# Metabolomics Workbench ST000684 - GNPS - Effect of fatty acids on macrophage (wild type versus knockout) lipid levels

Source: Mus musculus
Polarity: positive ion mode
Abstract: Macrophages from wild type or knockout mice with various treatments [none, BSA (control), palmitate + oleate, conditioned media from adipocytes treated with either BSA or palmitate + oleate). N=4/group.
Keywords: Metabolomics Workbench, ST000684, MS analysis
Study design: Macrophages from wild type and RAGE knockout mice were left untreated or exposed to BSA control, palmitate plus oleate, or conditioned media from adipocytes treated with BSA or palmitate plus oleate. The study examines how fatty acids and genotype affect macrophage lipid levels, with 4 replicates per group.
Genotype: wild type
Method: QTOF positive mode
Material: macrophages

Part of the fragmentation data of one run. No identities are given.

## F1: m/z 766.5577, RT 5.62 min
184.073;6,
185.077;1,
307.302;1,
311.259;2,
313.274;19,
339.290;19,
341.307;5,
359.256;1,
375.254;6,
390.278;1,
392.290;1,
403.290;1,
577.515;2,
597.490;2,
625.517;17,
718.531;1,
730.533;2,
731.529;3,
748.531;7,
749.537;10,
752.522;2,
766.548;100

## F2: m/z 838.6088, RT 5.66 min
184.074;11,
653.546;4,
780.555;100,
838.606;21

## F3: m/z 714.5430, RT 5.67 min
125.000;1,
184.072;22,
286.241;1,
475.309;1,
520.512;1,
531.474;1,
542.482;2,
542.509;1,
543.507;1,
571.466;2,
572.478;2,
573.482;17,
655.471;1,
666.454;1,
666.479;2,
666.503;2,
667.496;2,
697.461;1,
703.579;14,
704.565;1,
704.599;2,
714.541;100

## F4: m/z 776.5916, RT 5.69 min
184.073;16,
339.289;22,
340.293;23,
718.540;100

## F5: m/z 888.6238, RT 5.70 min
184.074;10,
611.540;92,
830.572;100,
871.571;30,
888.620;24

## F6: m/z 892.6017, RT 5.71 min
387.290;9,
389.305;100,
391.322;9,
613.512;3,
614.525;4,
615.525;18,
703.573;2,
857.574;7,
875.571;24,
892.614;38

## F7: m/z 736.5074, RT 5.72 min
184.073;9,
551.504;100,
736.511;35

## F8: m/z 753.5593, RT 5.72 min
184.072;21,
185.073;2,
542.481;2,
542.506;1,
543.492;5,
570.435;3,
570.457;3,
598.522;3,
666.482;4,
694.448;3,
694.478;1,
703.573;10,
704.569;6,
704.597;1,
725.529;2,
725.558;11,
726.542;2,
726.574;6,
726.597;4,
744.449;2,
744.482;1,
753.557;100

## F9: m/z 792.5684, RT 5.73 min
184.073;13,
337.272;2,
339.291;91,
341.306;2,
603.537;3,
757.548;7,
775.552;19,
792.560;100

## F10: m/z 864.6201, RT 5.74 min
184.073;15,
806.570;100,
864.609;57

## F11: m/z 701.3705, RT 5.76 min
184.074;100,
185.081;3,
560.482;27,
683.535;11

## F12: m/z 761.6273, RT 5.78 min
184.074;24,
576.510;6,
577.518;3,
703.578;100,
761.629;14

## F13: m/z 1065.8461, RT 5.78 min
184.073;18,
542.503;4,
666.479;19,
667.470;3,
703.580;100,
704.583;28,
725.558;67,
726.559;19,
1065.852;19

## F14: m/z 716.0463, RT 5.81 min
184.073;100,
185.076;4,
542.491;9,
545.454;3,
574.493;5,
575.493;9,
666.484;13,
669.445;4,
703.576;25,
704.576;5,
706.537;75,
707.537;69,
708.544;34,
716.049;6

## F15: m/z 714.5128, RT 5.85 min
184.073;30,
573.489;100,
706.537;44

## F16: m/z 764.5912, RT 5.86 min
184.073;42,
577.518;6,
578.525;8,
579.527;39,
623.505;41,
706.539;100

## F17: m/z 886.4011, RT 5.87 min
341.131;3,
395.238;5,
459.209;3,
555.171;2,
633.218;7,
673.249;6,
751.296;14,
791.328;8,
869.373;100,
870.375;13,
886.399;9

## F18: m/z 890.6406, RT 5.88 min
184.074;11,
613.528;5,
630.547;3,
755.306;3,
832.584;22,
869.374;3,
873.387;100,
874.402;4,
890.628;82

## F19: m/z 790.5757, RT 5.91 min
184.073;22,
369.351;4,
732.554;100,
790.581;61

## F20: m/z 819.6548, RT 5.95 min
184.073;14,
732.552;100

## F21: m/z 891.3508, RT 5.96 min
184.072;9,
185.073;1,
629.539;5,
630.553;3,
631.553;4,
651.550;2,
708.582;1,
732.562;2,
733.540;3,
806.561;3,
806.604;3,
808.578;5,
808.608;1,
831.519;2,
832.590;7,
833.588;65,
874.401;2,
874.596;2,
891.356;100

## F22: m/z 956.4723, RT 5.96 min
88.112;4,
609.539;1,
614.256;5,
616.280;1,
627.523;1,
628.516;2,
679.573;39,
679.626;1,
716.388;2,
732.543;1,
732.572;1,
733.579;4,
754.548;6,
896.543;1,
912.565;4,
921.667;3,
938.645;3,
938.671;1,
938.684;6,
939.603;8,
939.681;3,
956.484;100

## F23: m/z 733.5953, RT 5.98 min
86.098;4,
125.000;9,
184.072;100,
185.075;45,
495.326;2,
550.490;2,
731.217;11

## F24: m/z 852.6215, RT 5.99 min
184.074;16,
627.534;10,
627.570;2,
652.526;4,
653.545;9,
667.552;5,
734.554;4,
734.582;3,
754.539;3,
765.469;3,
765.547;3,
794.565;100,
807.582;2,
834.595;3

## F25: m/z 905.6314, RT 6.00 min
341.305;4,
342.308;3,
627.534;19,
628.538;100,
888.567;18

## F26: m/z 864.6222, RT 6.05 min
184.073;12,
540.535;4,
679.563;11,
806.569;100,
864.615;33

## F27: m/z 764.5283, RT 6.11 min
184.072;8,
579.527;12,
623.502;94,
764.535;100

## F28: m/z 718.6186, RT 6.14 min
124.999;3,
184.073;100,
185.077;21,
549.490;3,
700.576;7

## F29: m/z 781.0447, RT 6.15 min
146.984;14,
184.073;83,
185.076;12,
361.283;7,
575.493;10,
576.510;25,
591.538;9,
592.537;42,
597.484;46,
598.487;78,
621.489;7,
640.528;7,
721.485;58,
722.478;100,
722.573;9,
745.491;14,
758.560;41,
758.587;15,
760.560;7,
761.572;10,
764.571;9,
781.035;11

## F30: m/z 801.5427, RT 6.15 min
184.072;6,
361.275;7,
362.268;8,
362.289;4,
478.322;3,
478.339;5,
503.298;10,
526.328;8,
599.492;5,
599.522;4,
603.538;3,
614.518;6,
615.533;7,
616.537;51,
616.577;4,
673.427;6,
741.542;3,
758.551;3,
759.580;4,
784.575;11,
784.604;10,
801.544;100

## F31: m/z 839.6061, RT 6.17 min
653.550;13,
654.554;100

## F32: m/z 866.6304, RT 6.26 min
184.073;18,
681.572;2,
808.584;100,
809.584;2,
866.627;81

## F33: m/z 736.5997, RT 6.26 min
184.073;94,
185.078;4,
186.080;3,
350.248;12,
386.279;5,
387.290;37,
551.503;100,
595.512;57

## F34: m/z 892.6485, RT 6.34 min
184.073;16,
834.601;80,
835.603;2,
892.643;100

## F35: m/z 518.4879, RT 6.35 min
147.120;2,
159.067;3,
250.252;8,
256.271;3,
262.253;100,
264.273;8,
280.266;15,
381.303;6,
488.490;4,
500.486;10

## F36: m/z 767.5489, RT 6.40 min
125.000;3,
184.073;40,
185.076;17,
339.291;7,
340.294;8,
481.350;2,
526.330;3,
527.334;5,
625.520;12,
626.522;100,
765.123;5

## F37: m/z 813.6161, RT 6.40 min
184.073;9,
185.075;3,
341.305;6,
342.310;4,
627.534;9,
628.537;100,
629.549;22

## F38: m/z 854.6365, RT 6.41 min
184.074;23,
387.282;4,
524.372;2,
605.557;3,
626.507;5,
626.534;10,
653.551;11,
655.558;26,
668.567;2,
669.554;7,
669.581;6,
669.607;3,
766.561;3,
767.547;16,
767.586;23,
772.570;3,
794.557;10,
794.589;3,
796.584;100,
797.555;2,
797.601;3

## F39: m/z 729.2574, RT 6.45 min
184.073;21,
313.276;12,
339.292;3,
340.308;4,
390.257;3,
390.276;3,
390.294;3,
391.279;8,
563.516;9,
587.502;14,
588.505;100,
588.549;6,
603.537;22,
603.561;2,
670.465;4,
670.497;8,
705.547;4,
706.547;8,
724.583;4

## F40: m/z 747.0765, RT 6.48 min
125.000;3,
184.073;100,
185.075;22,
186.077;9,
385.271;3,
490.263;4,
585.573;5,
734.568;8,
735.556;4,
735.582;6,
736.570;7,
737.581;5

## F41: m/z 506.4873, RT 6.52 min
236.239;7,
238.241;3,
238.256;6,
250.254;100,
256.262;3,
264.268;19,
268.262;13,
476.483;11,
488.466;9,
488.493;11,
489.315;2

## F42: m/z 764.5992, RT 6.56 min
184.073;12,
185.076;5,
186.078;6,
187.081;1,
579.533;29,
623.529;2,
764.593;100

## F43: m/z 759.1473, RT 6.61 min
184.073;100,
185.075;19,
186.075;5,
605.536;5,
605.559;3,
616.538;4,
617.548;4

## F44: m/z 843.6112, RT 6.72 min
184.073;12,
656.551;4,
656.582;6,
657.572;11,
658.581;49,
660.537;2,
660.574;1,
760.583;7,
784.548;6,
785.585;2,
786.601;42,
825.667;2,
836.626;1,
843.608;100

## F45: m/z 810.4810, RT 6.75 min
86.098;4,
125.000;10,
184.073;100,
184.857;6,
184.962;6,
185.067;5,
185.168;5,
506.359;3,
524.371;9,
526.328;4,
808.012;25

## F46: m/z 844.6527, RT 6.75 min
184.073;16,
703.567;3,
786.601;100,
787.601;3

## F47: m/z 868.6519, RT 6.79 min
184.073;10,
683.592;4,
810.599;100,
811.604;2,
868.649;26

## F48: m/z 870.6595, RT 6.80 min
184.073;16,
787.599;4,
811.601;3,
812.608;74,
870.656;100

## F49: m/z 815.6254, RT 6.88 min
184.073;11,
185.076;3,
186.078;2,
629.559;1,
630.552;14,
631.566;3,
674.515;1,
815.628;100

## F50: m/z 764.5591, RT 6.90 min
184.073;7,
280.300;1,
293.284;1,
361.274;4,
376.262;1,
378.276;15,
387.289;33,
389.304;3,
401.304;1,
404.292;2,
452.315;1,
510.298;2,
579.535;13,
623.539;15,
746.548;2,
764.566;100

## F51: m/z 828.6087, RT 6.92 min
184.072;7,
185.076;1,
297.259;1,
315.262;2,
389.301;1,
530.319;1,
603.541;1,
604.534;6,
627.537;1,
628.534;3,
629.544;3,
643.563;9,
655.540;1,
687.591;20,
768.571;1,
769.558;3,
770.598;12,
810.664;1,
828.612;100

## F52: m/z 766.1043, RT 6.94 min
184.073;8,
293.285;3,
361.274;4,
362.277;6,
363.285;3,
378.277;11,
379.281;14,
380.281;7,
387.289;27,
388.294;44,
389.296;22,
404.291;3,
405.297;5,
511.314;2,
512.299;3,
580.547;3,
581.544;7,
603.531;2,
623.546;2,
624.546;7,
625.551;100,
723.496;4

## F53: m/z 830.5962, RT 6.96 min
184.073;42,
185.078;4,
631.557;2,
645.582;11,
689.597;3,
746.612;3,
747.610;15,
772.617;100

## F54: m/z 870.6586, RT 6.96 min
184.074;17,
685.604;5,
812.617;88,
870.660;100

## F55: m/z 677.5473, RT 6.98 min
257.246;3,
266.285;4,
267.281;3,
279.272;5,
280.272;4,
285.244;12,
286.246;10,
313.273;100,
314.278;98,
364.261;53,
365.265;53,
392.294;7,
393.300;9,
436.280;4,
437.284;7,
535.515;2,
536.510;62,
659.525;9

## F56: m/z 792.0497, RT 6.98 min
184.072;8,
388.296;3,
605.549;9,
606.551;24,
607.555;59,
651.532;100,
734.583;12,
749.507;2

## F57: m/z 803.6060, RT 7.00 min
184.073;24,
185.078;6,
361.271;4,
390.277;51,
391.277;41,
413.306;78,
414.309;100,
536.312;7,
537.323;10,
618.561;4,
662.557;71,
663.563;6,
746.623;5,
762.589;6,
784.553;4,
784.588;11,
785.566;15

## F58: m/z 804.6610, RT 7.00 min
184.073;13,
390.279;2,
391.280;3,
414.308;5,
415.312;4,
605.553;6,
619.561;26,
635.540;4,
663.569;59,
746.607;100,
747.610;2

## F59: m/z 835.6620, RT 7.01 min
180.043;2,
184.072;69,
185.079;2,
225.097;3,
494.300;100,
611.537;13,
651.535;17,
652.536;9,
734.553;17,
762.601;11,
776.525;13

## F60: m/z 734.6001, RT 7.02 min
184.074;22,
591.532;2,
592.537;3,
593.541;20,
734.592;100
